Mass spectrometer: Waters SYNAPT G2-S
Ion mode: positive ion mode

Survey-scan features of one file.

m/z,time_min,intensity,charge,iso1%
98.976,7.00,3.4e2,-,-
165.023,7.01,3.5e2,-,-
230.052,7.01,5.2e2,-,-
189.058,7.01,3.3e2,1,20
279.096,7.03,3.5e2,1,25
408.218,7.05,3.2e2,-,-
407.221,7.05,4.9e2,-,-
433.240,7.05,3.1e2,-,-
266.107,7.05,3.0e2,-,-
423.213,7.07,4.3e2,-,-
189.058,7.07,3.8e2,-,-
237.635,7.12,3.3e2,-,-
407.220,7.13,4.6e2,-,-
161.027,7.17,5.3e2,-,-
367.190,7.18,3.0e2,-,-
279.093,7.21,3.4e2,-,-
161.028,7.21,4.1e2,-,-
423.215,7.22,3.5e2,-,-
266.107,7.22,3.5e2,-,-
231.638,7.24,3.5e2,-,-
165.022,7.24,3.2e2,-,-
148.012,7.25,3.2e2,-,-
273.183,7.28,3.0e2,-,-
408.218,7.30,4.7e2,-,-
237.636,7.30,3.2e2,-,-
189.060,7.31,3.5e2,-,-
189.058,7.33,3.5e2,-,-
148.013,7.35,3.4e2,-,-
433.242,7.38,3.5e2,-,-
407.222,7.38,5.0e2,-,-
408.223,7.41,4.1e2,-,-
148.013,7.43,3.0e2,-,-
408.218,7.46,4.2e2,1,40
266.106,7.46,4.0e2,-,-
165.022,7.48,3.4e2,-,-
279.093,7.49,3.4e2,-,-
433.235,7.51,3.2e2,-,-
230.053,7.52,5.4e2,-,-
407.219,7.52,3.5e2,-,-
279.095,7.53,3.2e2,-,-
165.023,7.53,4.0e2,-,-
231.636,7.53,3.8e2,-,-
161.027,7.53,5.4e2,-,-
433.239,7.53,3.3e2,-,-
423.215,7.55,3.6e2,-,-
237.636,7.55,3.1e2,-,-
262.161,7.55,3.1e2,-,-
332.211,7.55,3.0e2,-,-
332.206,7.56,5.0e2,-,-
189.058,7.63,4.6e2,-,-
230.049,7.63,3.6e2,-,-
237.635,7.64,3.0e2,-,-
165.022,7.65,3.7e2,-,-
266.106,7.66,4.7e2,-,-
98.976,7.66,4.9e2,-,-
237.636,7.66,3.9e2,-,-
279.093,7.66,3.4e2,-,-
148.015,7.67,3.1e2,-,-
231.637,7.67,3.1e2,-,-
69.034,7.68,5.7e2,-,-
433.238,7.68,3.0e2,-,-
423.216,7.71,3.0e2,-,-
230.056,7.72,3.7e2,-,-
210.111,7.73,3.8e2,-,-
161.027,7.73,5.7e2,-,-
231.636,7.74,4.6e2,-,-
367.187,7.74,3.3e2,-,-
230.052,7.76,4.5e2,-,-
423.216,7.76,3.0e2,-,-
165.022,7.79,3.9e2,-,-
237.635,7.83,4.3e2,-,-
433.236,7.84,3.2e2,-,-
268.163,7.85,3.4e2,-,-
279.092,7.85,3.4e2,-,-
230.053,7.88,5.3e2,-,-
367.190,7.88,3.3e2,-,-
266.106,7.89,4.0e2,-,-
161.025,7.90,4.9e2,-,-
237.636,7.90,4.4e2,-,-
355.130,7.90,3.3e2,-,-
477.263,7.90,3.1e2,-,-
230.050,7.91,4.0e2,-,-
98.976,7.91,4.1e2,-,-
423.215,7.92,3.0e2,-,-
407.221,7.93,6.1e2,-,-
432.250,7.93,3.3e2,-,-
279.095,7.93,3.5e2,-,-
262.164,7.94,3.6e2,-,-
433.237,7.94,3.4e2,-,-
432.255,7.94,3.5e2,-,-
148.013,7.96,3.1e2,-,-
202.182,7.99,3.2e2,-,-
231.636,8.00,4.0e2,-,-
408.212,8.00,3.4e2,-,-
230.053,8.01,4.8e2,-,-
279.094,8.04,3.0e2,-,-
449.232,8.04,3.1e2,1,24
423.215,8.06,3.0e2,-,-
189.058,8.07,4.5e2,-,-
433.239,8.07,3.9e2,-,-
237.636,8.10,3.9e2,2,28
432.251,8.12,4.0e2,-,-
165.022,8.14,3.8e2,-,-
408.217,8.14,5.7e2,-,-
477.263,8.14,3.6e2,-,-
477.269,8.14,3.1e2,-,-
367.189,8.15,3.0e2,-,-
279.096,8.15,3.2e2,-,-
210.109,8.16,3.1e2,-,-
266.106,8.18,5.6e2,-,-
432.255,8.19,4.3e2,-,-
355.130,8.19,3.3e2,-,-
477.267,8.20,3.6e2,-,-
352.199,8.21,3.0e2,-,-
352.196,8.22,3.0e2,-,-
463.248,8.25,3.6e2,-,-
279.094,8.26,3.6e2,-,-
433.237,8.27,4.2e2,-,-
165.022,8.28,4.3e2,-,-
423.216,8.31,3.2e2,-,-
98.976,8.33,5.4e2,-,-
434.234,8.33,3.5e2,-,-
448.247,8.35,3.4e2,-,-
352.198,8.35,3.3e2,-,-
432.253,8.35,6.1e2,1,23
231.635,8.35,5.5e2,-,-
230.052,8.36,4.9e2,-,-
237.636,8.38,3.9e2,-,-
433.239,8.39,4.4e2,-,-
477.264,8.39,3.6e2,-,-
352.199,8.41,3.8e2,-,-
268.162,8.43,3.6e2,-,-
279.092,8.48,3.0e2,1,24
449.231,8.50,3.8e2,-,-
408.222,8.51,5.8e2,1,44
232.138,8.52,3.1e2,-,-
268.164,8.52,3.0e2,-,-
352.196,8.54,3.0e2,-,-
189.059,8.54,5.3e2,-,-
266.106,8.55,3.2e2,-,-
148.015,8.57,3.5e2,-,-
171.149,8.58,3.5e2,-,-
237.635,8.59,4.9e2,-,-
355.130,8.59,3.3e2,1,38
148.013,8.60,3.8e2,-,-
408.221,8.61,5.1e2,-,-
189.059,8.61,4.3e2,-,-
268.160,8.63,3.0e2,2,34
409.220,8.64,3.6e2,-,-
111.093,8.64,3.0e2,-,-
262.163,8.66,4.2e2,2,43
352.197,8.69,3.5e2,-,-
231.635,8.71,5.0e2,-,-
432.258,8.71,3.4e2,-,-
355.129,8.71,3.0e2,-,-
291.138,8.72,4.4e2,-,-
148.012,8.73,4.7e2,-,-
165.022,8.73,5.8e2,-,-
408.226,8.73,3.0e2,-,-
448.249,8.76,3.0e2,-,-
262.161,8.76,4.6e2,-,-
434.239,8.76,3.3e2,-,-
266.106,8.78,4.3e2,-,-
463.246,8.78,3.3e2,-,-
231.048,8.79,3.0e2,-,-
230.053,8.80,5.0e2,-,-
355.132,8.80,3.0e2,-,-
279.094,8.80,3.2e2,-,-
346.221,8.81,3.3e2,-,-
433.237,8.81,5.3e2,-,-
213.160,8.84,3.3e2,-,-
262.162,8.85,3.6e2,-,-
344.208,8.86,3.6e2,-,-
149.008,8.87,3.3e2,-,-
432.258,8.87,3.0e2,-,-
432.246,8.87,3.7e2,-,-
268.161,8.87,3.1e2,-,-
189.058,8.88,5.4e2,-,-
218.141,8.91,3.2e2,-,-
346.223,8.92,5.9e2,-,-
279.094,8.92,3.9e2,-,-
218.139,8.93,4.9e2,-,-
449.232,8.94,4.3e2,-,-
433.247,8.94,3.8e2,-,-
98.977,8.98,3.6e2,-,-
230.052,8.98,5.3e2,-,-
268.160,8.98,3.2e2,-,-
230.059,9.00,3.3e2,-,-
279.094,9.00,3.0e2,-,-
302.197,9.00,5.5e2,-,-
254.167,9.02,3.1e2,-,-
148.015,9.03,3.9e2,-,-
493.258,9.04,3.5e2,-,-
434.230,9.04,3.1e2,-,-
266.105,9.05,3.0e2,-,-
268.163,9.05,3.5e2,-,-
408.225,9.06,5.2e2,-,-
463.247,9.06,4.1e2,-,-
352.195,9.07,4.1e2,-,-
254.164,9.07,3.9e2,-,-
